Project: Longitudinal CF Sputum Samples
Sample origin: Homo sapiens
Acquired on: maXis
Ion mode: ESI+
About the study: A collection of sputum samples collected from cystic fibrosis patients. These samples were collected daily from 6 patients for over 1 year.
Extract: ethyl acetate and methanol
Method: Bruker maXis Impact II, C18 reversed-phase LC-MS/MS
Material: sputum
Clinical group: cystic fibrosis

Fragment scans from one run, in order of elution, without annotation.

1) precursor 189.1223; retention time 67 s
#m/z	abundance [%]
86.0920	100
132.0996	54
143.1152	20
87.0947	8
189.1219	4
93.0673	3
132.0710	3

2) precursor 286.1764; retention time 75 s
#m/z	abundance [%]
215.1388	100
70.0603	44
141.1005	19
84.0755	9
216.1387	7
86.0903	6
129.0957	5

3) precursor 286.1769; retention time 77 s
#m/z	abundance [%]
215.1392	100
70.0602	61
141.0999	31
84.0412	13
216.1387	11
201.1189	10
102.0505	8
129.0991	8
169.1339	7
142.1033	6
72.0749	5
156.1013	5

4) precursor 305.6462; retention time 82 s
#m/z	abundance [%]
110.0680	100
84.0398	39
221.1034	34
215.1382	27
70.0601	19
249.0990	17
102.0514	15
169.1315	11
267.1108	11
239.1118	10
176.0820	9
250.0845	8
194.0921	7
166.0596	6
111.0721	6
195.0756	6
72.0755	4
177.0810	4
263.1164	3
235.1188	3
288.1779	3
204.0694	3

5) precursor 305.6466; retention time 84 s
#m/z	abundance [%]
110.0680	100
84.0395	59
221.1027	35
215.1366	28
70.0611	22
267.1082	18
176.0788	18
156.0754	14
249.0999	13
166.0583	11
111.0712	11
102.0491	11
239.1131	8
129.0984	8
194.0910	8
195.0756	8
169.1343	7
235.1167	7
250.0873	6
204.0780	6
231.1005	5
130.0838	5

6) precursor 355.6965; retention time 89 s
#m/z	abundance [%]
129.0993	100
110.0674	39
84.0755	32
240.1343	31
141.0987	22
169.0938	19
70.0591	19
116.0671	18
244.1295	11
84.0411	10
227.1033	9
239.1162	9
86.0908	9
147.0748	9
258.1459	8
147.1107	7
222.1231	7
229.1558	6
187.1075	6
188.0697	6
246.1814	6
102.0494	6

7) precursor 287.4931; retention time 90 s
#m/z	abundance [%]
129.0989	100
70.0599	96
84.0759	65
136.0720	27
269.1240	25
240.1339	20
152.0549	19
110.0667	19
127.0834	18
130.0840	15
84.0392	15
112.0831	14
199.1078	13
86.0911	12
173.0901	12
157.0998	12
226.1171	12
139.0843	12
126.0622	12
227.1003	11
244.1655	11
71.0620	11

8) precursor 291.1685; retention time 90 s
#m/z	abundance [%]
129.0993	100
136.0590	52
152.0540	50
84.0767	46
110.0679	26
70.0606	20
143.1156	11
156.0748	11
130.0851	10
187.1053	9
84.0403	9
120.0796	9
135.0279	8
139.0846	8
130.1031	7
157.0941	7
72.0776	7
166.0844	7
137.0556	6
115.0820	6
212.1393	6
113.0667	5

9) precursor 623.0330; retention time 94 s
#m/z	abundance [%]
540.0061	100
623.0345	73
477.9875	42
558.0188	27
415.9714	21
393.9677	21
269.9395	16
331.9522	15
455.9923	14
351.9662	14
475.9983	14
413.9737	12
443.1822	11
355.1678	10
356.1660	9

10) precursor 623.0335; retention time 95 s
#m/z	abundance [%]
540.0081	100
623.0294	92
455.9875	44
393.9692	38
558.0197	37
477.9857	34
475.9846	26
240.1367	25
413.9791	21
477.0066	20
355.1607	20
129.0984	19
415.9766	18
442.1929	17
331.9506	16
541.0067	16
182.0856	15
291.9385	15
353.9586	15
478.9963	15
337.1524	14
395.9720	13

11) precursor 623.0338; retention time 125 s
#m/z	abundance [%]
540.0056	100
623.0325	100
477.9852	42
558.0088	36
475.9965	35
455.9871	24
393.9702	18
413.9764	18
415.9672	18
414.0045	17
457.9955	15
289.9455	13
373.9692	12
541.0122	12

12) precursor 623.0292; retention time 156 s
#m/z	abundance [%]
540.0070	100
623.0327	74
558.0190	34
455.9936	31
393.9748	23
477.9939	22
475.9932	20
331.9575	15
333.9485	12
413.9704	11
457.9831	10
112.0461	10

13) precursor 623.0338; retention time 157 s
#m/z	abundance [%]
540.0080	100
623.0345	69
477.9875	42
393.9717	27
415.9749	23
558.0181	20
455.9902	20
475.9948	19
541.0056	15
136.0626	12
269.9445	11

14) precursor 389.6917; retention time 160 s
#m/z	abundance [%]
110.0679	100
70.0598	45
215.1387	40
267.1089	17
199.1077	16
227.1024	14
84.0405	11
102.0509	11
156.0742	11
356.1448	9
378.1397	9
221.1028	9
249.1013	6
354.1729	6
295.0991	6
354.6749	5
167.0773	5
259.0933	5
129.0633	5
231.1022	4
316.1768	4
132.0991	4

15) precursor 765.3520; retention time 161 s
#m/z	abundance [%]
341.1825	100
244.1305	30
342.1857	25
425.1801	18
314.1456	17
297.1212	14
245.1296	6
409.1616	5

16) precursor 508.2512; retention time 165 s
#m/z	abundance [%]
110.0677	100
269.1630	25
377.1588	22
112.0470	16
332.1344	16
136.0590	13
81.0278	9
508.2565	9
212.1019	8
167.0810	7
129.1022	7
111.0692	7
84.0396	6
70.0583	6
129.0619	6
156.0713	6
229.1175	6
130.0856	6
395.1645	6
201.1529	5

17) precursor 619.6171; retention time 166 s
#m/z	abundance [%]
136.0581	100
216.0879	62
112.0466	61
152.0550	56
540.0079	47
477.9859	32
81.0270	27
558.0223	24
129.1003	23
475.9909	21
289.9409	15
229.1090	15
541.0164	14
113.0493	13
353.9700	13
393.9649	12
213.0851	11
457.9885	11

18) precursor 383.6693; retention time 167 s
#m/z	abundance [%]
129.0993	100
88.0345	48
84.0763	47
86.0913	37
185.0521	29
240.1344	23
260.1954	23
136.0594	21
203.0650	20
181.0603	16
371.2253	16
132.0983	15
199.0693	12
182.0428	12
243.1711	12
120.0787	11
263.0701	11
84.0404	11
185.0910	11
102.0515	10
110.0671	10
112.0454	10

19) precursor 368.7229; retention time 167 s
#m/z	abundance [%]
129.1001	100
226.1541	53
70.0605	36
244.1677	33
84.0758	26
130.0821	12
147.1099	11
141.0991	10
181.1340	10
209.1272	10
323.2085	9
254.1486	9
227.1580	8
115.0839	8
120.0765	8
156.0754	8
86.0931	7
131.0776	7
227.1374	7
130.1023	6
112.0823	6
245.1688	6

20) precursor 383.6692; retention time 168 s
#m/z	abundance [%]
129.0994	100
136.0730	78
84.0761	60
88.0350	45
86.0913	41
185.0560	36
84.0403	29
240.1351	27
258.1477	26
187.1066	25
110.0678	25
102.0506	20
147.1114	19
137.0762	16
120.0766	15
276.1501	14
260.1983	13
182.0422	13
130.0885	11
193.0949	10
227.1134	9
98.0184	8

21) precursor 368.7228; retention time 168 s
#m/z	abundance [%]
129.0995	100
84.0765	51
70.0599	38
226.1557	35
244.1668	25
120.0765	15
147.1106	11
227.1054	10
181.1340	8
209.1302	8
199.1100	7
136.0727	7
280.1669	7
84.0419	7
130.0853	6
131.0791	6
227.1611	6
110.0696	6
258.1444	6
240.1209	6
297.1953	6
210.1560	5

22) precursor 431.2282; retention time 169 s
#m/z	abundance [%]
129.1000	100
70.0600	97
141.0993	61
136.0603	54
227.1010	40
152.0553	38
84.0754	37
310.1770	35
199.1061	31
110.0678	28
226.1176	21
341.1854	19
112.0489	18
143.1141	17
102.0532	17
387.2007	15
244.1293	14
311.1736	13
115.0818	13
84.0397	13
323.1747	13
293.1462	12

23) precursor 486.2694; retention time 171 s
#m/z	abundance [%]
155.0795	100
127.0826	89
380.2300	53
244.1278	50
70.0601	50
283.1761	43
195.1121	31
126.0532	27
98.0563	27
129.0986	26
252.1345	25
84.0760	19
477.2796	17
381.2364	16
110.0663	13
283.1431	13
186.1176	12
312.1791	11
284.1802	11
136.0612	11
156.0820	10
349.1854	10

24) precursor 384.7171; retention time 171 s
#m/z	abundance [%]
244.1655	100
155.0788	52
183.1470	39
102.0519	38
211.1434	35
173.0894	33
70.0597	33
325.1862	28
129.0997	25
147.1095	22
226.1544	20
84.0400	19
313.1920	18
358.2098	16
130.0836	15
84.0763	15
245.1680	14
110.0670	14
341.1827	11
228.1345	10
136.0734	9
285.1760	8

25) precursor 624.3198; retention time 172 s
#m/z	abundance [%]
622.0272	100
540.0094	17
136.0601	11
477.9817	7
70.0606	6
112.0467	5
152.0575	5
81.0282	5
558.0193	5
216.0868	4
226.1212	4
129.1001	4
413.9761	4
541.0137	4
110.0673	4
291.9416	4
475.9958	3
393.9643	3
157.0945	3
289.9409	3
101.0652	3
182.0787	3

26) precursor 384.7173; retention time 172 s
#m/z	abundance [%]
244.1653	100
183.1480	56
70.0606	48
155.0797	38
173.0901	35
129.0985	31
102.0506	29
147.1112	28
84.0761	25
325.1887	25
211.1428	22
84.0401	21
358.2106	21
136.0709	14
226.1517	13
86.0924	13
110.0670	12
245.1683	12
313.1905	10
130.0830	10
341.1832	9
183.0755	8

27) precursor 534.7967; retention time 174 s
#m/z	abundance [%]
155.0793	100
127.0836	76
380.2307	54
70.0601	41
126.0519	40
283.1750	34
129.0997	31
244.1269	28
252.1337	26
98.0572	23
195.1126	23
360.7069	17
226.1182	16
526.2980	14
349.1846	13
84.0760	12
167.1131	12
110.0688	12
186.1211	12
245.1312	12
457.7608	11
136.0602	10

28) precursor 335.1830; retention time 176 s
#m/z	abundance [%]
281.1243	100
263.1147	38
124.0840	36
235.1178	31
264.0966	29
320.1338	19
72.0752	17
282.1284	17
253.1299	15
209.1045	14
102.0505	14
110.0669	14
74.0551	13
180.0747	13
120.0621	13
237.0956	12
129.1000	10
190.0960	9
136.0740	9
95.0549	9
181.1048	8
70.0604	8

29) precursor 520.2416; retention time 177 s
#m/z	abundance [%]
120.0774	100
129.0991	67
147.1106	50
294.1821	43
520.2411	41
130.0826	35
84.0758	31
217.1172	16
70.0600	14
84.0400	12
110.0677	11
295.1859	11
102.0504	11
213.0857	10
195.0714	9
231.0974	9
121.0813	9
136.0739	9
187.1403	9
132.1010	9
181.0596	9
101.0667	7

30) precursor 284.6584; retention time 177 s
#m/z	abundance [%]
281.1247	100
124.0832	59
235.1172	43
263.1133	43
72.0746	25
264.1009	23
253.1312	23
129.0982	18
190.0965	18
84.0749	17
180.0776	16
282.1256	15
209.1014	12
70.0602	11
110.0667	11
208.1066	10
86.0915	10
236.1216	9
237.0988	9
281.0889	8
229.1516	7
120.0790	7

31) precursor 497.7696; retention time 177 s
#m/z	abundance [%]
129.0989	100
240.1333	41
110.0668	30
84.0755	23
102.0512	17
120.0774	16
351.1640	16
369.1749	16
222.1224	14
70.0609	13
197.1267	13
213.0853	13
155.0809	12
86.0928	12
84.0406	11
185.0898	9
235.1109	8
136.0714	8
195.1090	8
243.1348	8
189.0848	8
315.1359	7

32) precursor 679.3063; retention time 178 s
#m/z	abundance [%]
110.0672	100
348.1670	87
679.3079	67
320.1719	45
332.1465	41
70.0599	31
127.0843	29
349.1723	24
560.2484	22
155.0796	22
129.0990	21
477.2850	20
244.1291	17
157.0959	16
380.2289	15
185.0894	12
283.1738	12
469.2079	10
380.2035	10
213.0848	10
252.1347	10
115.0789	10

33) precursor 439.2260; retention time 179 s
#m/z	abundance [%]
110.0678	100
215.1377	62
70.0600	38
72.0753	32
143.1149	29
227.1012	28
221.1039	25
356.1451	25
396.1545	21
199.1073	20
267.1081	17
354.1721	16
378.1419	15
239.1129	14
424.1457	9
156.0746	9
249.0987	9
102.0509	9
216.1414	9
171.1130	9
334.1885	9
352.1994	8

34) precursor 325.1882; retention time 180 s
#m/z	abundance [%]
86.0918	100
70.0605	48
84.0762	41
129.0994	39
199.1073	27
110.0677	20
157.1054	19
112.0820	18
268.1757	14
115.0841	13
226.1198	13
136.0730	13
147.1100	10
310.1729	9
141.0982	9
102.0521	8
286.1920	8
227.1061	7
269.1317	7
193.0918	7
113.0670	7
251.1110	7

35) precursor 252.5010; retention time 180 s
#m/z	abundance [%]
241.1286	100
175.1178	63
86.0915	47
70.0605	37
223.1190	25
129.0991	20
84.0759	18
138.0620	16
112.0842	14
185.1016	12
199.1068	12
242.1292	11
140.0811	11
130.0963	10
158.0905	9
115.0832	9
225.1698	8
153.0996	8
116.0665	7
197.1036	7
195.1192	6
155.0827	6

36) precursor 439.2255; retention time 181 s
#m/z	abundance [%]
110.0672	100
215.1381	73
70.0600	39
143.1162	36
72.0756	29
199.1072	27
227.1023	25
356.1451	24
396.1513	23
221.1018	21
267.1114	21
354.1710	15
424.1500	14
378.1410	13
171.1107	12
239.1148	11
120.0783	10
352.1992	10
354.6715	10
129.1007	10
203.0984	9
111.0709	9

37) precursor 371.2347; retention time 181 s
#m/z	abundance [%]
129.1001	100
84.0762	37
240.1332	20
120.0758	20
110.0662	18
86.0926	16
241.1321	15
371.2302	14
258.1529	10
84.0401	9
195.1100	8
70.0605	8
130.1021	7
147.1095	7
260.1942	7
102.0525	7
72.0764	6
223.1059	6
222.1232	5
244.1299	5
167.0805	5
200.1360	5

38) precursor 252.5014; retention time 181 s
#m/z	abundance [%]
241.1281	100
175.1176	86
86.0917	46
70.0602	35
223.1176	23
129.1009	21
136.0721	16
185.1000	16
116.0676	15
120.0787	15
242.1300	13
130.0954	12
69.0653	11
158.0890	11
156.0728	11
195.1079	11
138.0648	10
91.0507	9
110.0662	9
115.0818	9
72.0762	9
112.0848	8

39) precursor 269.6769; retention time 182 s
#m/z	abundance [%]
110.0672	100
112.0841	26
86.0916	17
70.0611	13
83.0555	10
111.0697	9
175.1182	8
213.1351	8
120.0757	7
129.0979	6
93.0418	6
123.0538	6
225.1723	6
84.0753	6
140.0802	6
185.0985	6
155.0916	5
115.0818	4
132.0976	4
157.1085	4
113.0906	4
138.0638	4

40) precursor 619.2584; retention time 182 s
#m/z	abundance [%]
230.0756	100
540.0045	64
202.0828	57
359.1175	37
102.0519	36
243.1326	33
217.0828	31
129.0994	29
197.1285	29
231.0762	23
477.9909	22
231.1000	22
342.0943	21
245.0765	21
132.0973	21
185.0559	21
241.0834	20
155.0793	20
110.0680	20
259.0924	17
184.0659	17
226.1215	17

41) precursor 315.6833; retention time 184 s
#m/z	abundance [%]
86.0914	100
253.1672	72
70.0596	30
112.0824	25
110.0679	22
313.2386	20
129.0969	17
185.1012	15
120.0771	11
115.0806	11
84.0756	11
300.1313	11
270.1924	10
225.1718	9
84.0423	9
167.0874	9
254.1636	9
272.1352	7
211.1427	7
255.1109	7
88.0338	7
209.0988	7

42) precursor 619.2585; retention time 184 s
#m/z	abundance [%]
540.0062	100
136.0590	49
102.0504	47
112.0458	39
477.9886	36
110.0657	34
413.9795	34
393.9752	32
475.9897	31
115.0837	31
228.0989	30
120.0772	28
172.0686	26
185.0919	26
84.0387	26
129.0979	25
228.1369	23
240.1371	23
558.0134	23
152.0539	23
229.1158	23
226.1185	21

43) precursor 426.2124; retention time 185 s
#m/z	abundance [%]
244.1663	100
237.1245	61
217.0819	56
70.0598	44
136.0729	41
102.0510	40
86.0915	38
129.0993	32
84.0394	29
147.1113	25
84.0769	22
245.0774	18
130.0820	17
245.1717	16
226.1549	14
110.0670	14
72.0761	14
181.0586	13
88.0347	13
199.0685	13
172.0596	12
157.0616	11

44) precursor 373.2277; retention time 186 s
#m/z	abundance [%]
129.0996	100
201.1221	70
84.0762	62
86.0921	46
240.1340	28
260.1964	20
156.1005	17
141.0999	10
88.0341	10
243.1713	9
258.1444	9
102.0501	7
147.1113	7
130.1021	7
120.0776	6
202.1225	6
371.2303	5
70.0591	5
195.1112	5
132.1001	4
241.1216	4
241.1453	4

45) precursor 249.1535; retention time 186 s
#m/z	abundance [%]
84.0759	100
129.0994	97
86.0911	28
240.1334	24
141.0992	16
113.1032	15
201.1232	13
110.0193	13
85.0343	11
88.0356	10
96.0765	10
84.0407	9
222.1236	7
243.1696	6
130.1030	6
139.0846	6
85.0807	5
111.0878	5
166.0866	5
147.1108	5
195.1110	4
156.1058	4

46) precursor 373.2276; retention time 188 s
#m/z	abundance [%]
129.0994	100
201.1226	64
84.0763	63
86.0919	45
240.1342	25
260.1967	16
156.1001	15
141.1001	11
88.0351	9
243.1691	8
132.0997	6
258.1445	6
70.0601	5
130.1007	5
371.2321	5
286.1412	5
84.0394	5
241.1342	5
85.0790	4
213.1243	4
101.1037	4
222.1244	4

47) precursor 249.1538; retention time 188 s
#m/z	abundance [%]
129.0991	100
84.0761	86
86.0917	33
240.1341	25
141.0999	13
110.0201	12
85.0345	11
88.0357	11
113.1044	10
139.0828	8
96.0771	7
156.1009	7
130.0987	6
85.0796	6
241.1294	6
197.1609	6
201.1220	6
222.1248	5
195.1119	5
166.0869	5
84.0399	5
127.0859	4

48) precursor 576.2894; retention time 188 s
#m/z	abundance [%]
110.0676	100
348.1679	45
320.1718	23
576.2850	22
234.1448	21
321.1767	20
129.0996	18
371.1571	17
147.1108	16
130.0826	14
456.2461	12
84.0761	12
86.0916	11
213.0860	9
229.1534	8
349.1713	7
314.1346	7
471.2390	7
560.2485	6
183.1113	6
70.0590	5
136.0729	5

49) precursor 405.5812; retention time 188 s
#m/z	abundance [%]
129.0992	100
84.0753	48
86.0916	36
240.1342	25
70.0597	16
386.1760	12
268.1778	11
110.0653	11
244.1666	9
84.0384	8
112.0820	8
197.1625	7
225.1613	7
143.1172	7
120.0753	7
147.1105	6
215.1355	6
103.0489	6
130.1000	6
286.1563	6
199.1814	6
226.1597	5

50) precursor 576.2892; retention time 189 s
#m/z	abundance [%]
110.0678	100
348.1669	39
129.0992	21
321.1775	21
234.1444	20
320.1722	17
130.0833	15
86.0919	14
229.1539	14
84.0763	13
213.0873	13
576.2904	12
371.1570	12
70.0600	12
147.1101	12
183.1110	8
456.2480	8
372.1642	6
314.1349	6
560.2515	6
349.1681	6
136.0727	5

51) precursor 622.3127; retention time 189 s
#m/z	abundance [%]
203.1019	100
231.0962	18
70.0598	16
540.0068	16
204.1040	12
187.1072	10
230.1118	10
215.0978	7
330.1288	7
129.1004	7
341.1509	7
331.1309	6
589.2513	6
86.0902	5
240.1358	5
601.2897	5
359.1579	5
188.1083	5
183.1475	5
465.2173	5
477.9939	5
232.1012	5

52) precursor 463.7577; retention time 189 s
#m/z	abundance [%]
215.1380	100
340.1611	28
86.0911	25
70.0607	24
357.1851	18
129.0979	17
102.0516	15
177.9986	15
269.1281	15
173.0926	15
216.1396	14
120.0758	14
201.0870	13
84.0401	12
136.0720	9
110.0682	9
84.0781	9
174.0856	8
184.0642	8
115.0842	8
112.0810	7
213.0357	7

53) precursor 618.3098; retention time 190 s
#m/z	abundance [%]
203.1018	100
330.1302	81
187.1061	63
201.1216	50
231.0972	42
215.1039	41
86.0922	27
176.1018	22
540.0099	21
267.1080	19
230.1153	19
331.1333	19
216.0988	18
159.0731	17
229.1191	17
359.1648	16
129.0990	15
70.0599	15
102.0502	14
456.2108	13
403.1827	13
101.0673	13

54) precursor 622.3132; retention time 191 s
#m/z	abundance [%]
203.1034	100
70.0604	26
231.0957	22
540.0060	22
136.0746	16
204.1045	13
129.0990	13
230.1148	12
416.1917	12
86.0914	11
185.0900	10
330.1349	10
332.1436	10
359.1554	9
110.0688	8
119.0789	8
476.0018	8
477.9931	8
311.9499	7
558.0219	7
314.1334	7
507.7899	7

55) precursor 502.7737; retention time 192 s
#m/z	abundance [%]
101.0668	100
86.0924	84
84.0394	77
474.2304	68
157.1321	54
187.1059	54
118.0827	51
280.1641	42
446.2362	42
345.1889	38
155.0787	34
74.0551	34
299.1716	33
172.1080	29
70.0605	27
328.1613	26
185.1628	25
145.0952	24
72.0756	24
457.2020	22
167.0800	22
189.1211	22

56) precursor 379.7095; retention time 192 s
#m/z	abundance [%]
136.0728	100
159.1101	46
235.1418	23
129.1000	23
147.1098	22
72.0760	20
215.1382	14
310.1763	14
86.0930	13
130.0840	13
84.0768	9
120.0775	8
201.1213	8
137.0752	7
119.0467	6
91.0506	6
265.1579	6
114.0875	5
85.0805	5
70.0601	5
311.1813	5
216.1398	5

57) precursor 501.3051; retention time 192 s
#m/z	abundance [%]
187.1064	100
101.0676	66
157.1306	62
86.0918	60
84.0382	43
446.2364	43
118.0834	40
185.1636	38
474.2340	38
313.1919	26
345.1888	25
155.0802	23
299.1718	22
189.1224	21
145.0968	19
70.0608	19
185.1282	19
74.0553	19
197.1265	19
182.0906	18
213.1580	18
280.1650	17

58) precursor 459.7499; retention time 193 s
#m/z	abundance [%]
130.0836	100
86.0918	93
175.1053	48
74.0546	47
113.0672	44
132.0986	36
269.1252	34
115.0825	30
173.0933	27
458.2332	26
84.0404	25
70.0601	24
112.0746	23
157.0960	20
215.1374	17
251.1149	17
201.0865	17
129.0988	16
169.0571	16
185.0916	15
102.0505	14
264.0968	14

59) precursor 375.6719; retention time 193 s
#m/z	abundance [%]
129.0999	100
84.0767	43
88.0337	35
185.0553	35
240.1358	25
86.0920	22
104.0487	21
219.0791	16
171.0754	15
143.0423	15
203.0669	14
260.1977	12
130.1030	12
120.0776	11
243.1716	11
102.0518	11
84.0406	11
70.0613	11
258.1418	9
110.0665	9
301.1145	8
159.0784	8

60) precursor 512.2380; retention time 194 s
#m/z	abundance [%]
110.0676	100
116.0677	48
86.0924	28
129.0983	18
70.0603	17
267.1124	12
84.0742	11
275.1281	9
239.1098	8
115.0835	8
102.0507	8
84.0406	8
227.1127	8
155.0832	7
120.0787	7
221.1045	7
129.0672	7
229.1595	6
211.1066	6
171.0745	6
185.0962	5
325.1829	5

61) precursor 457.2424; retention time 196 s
#m/z	abundance [%]
215.1382	100
70.0603	18
86.0920	17
272.1653	9
216.1434	9
72.0763	8
230.0740	8
132.1018	7
129.0997	7
136.0733	7
110.0678	6
202.0797	6
181.0986	6
229.1546	6
84.0775	5
268.1389	5
84.0389	5
116.0667	5
291.1491	5
141.0642	4
252.0942	4
185.0536	4

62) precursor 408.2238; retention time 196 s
#m/z	abundance [%]
201.1223	100
86.0922	71
386.1792	68
358.1881	29
272.1369	26
84.0387	23
143.1153	22
165.0515	18
369.1516	17
132.0999	17
136.0723	17
129.0998	15
156.0992	15
341.1550	14
183.1194	14
255.1061	14
182.0801	14
112.0830	13
387.1765	12
189.1265	10
70.0602	10
118.0833	10

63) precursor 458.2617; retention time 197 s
#m/z	abundance [%]
215.1384	100
70.0598	30
272.1598	28
84.0762	18
86.0915	17
129.1001	16
216.1425	16
291.1453	16
72.0759	14
84.0391	10
243.1347	10
201.1203	9
195.0767	8
132.0989	8
230.0724	8
127.0857	7
159.1093	6
110.0655	6
143.0410	6
102.0513	6
217.1248	5
159.0918	5
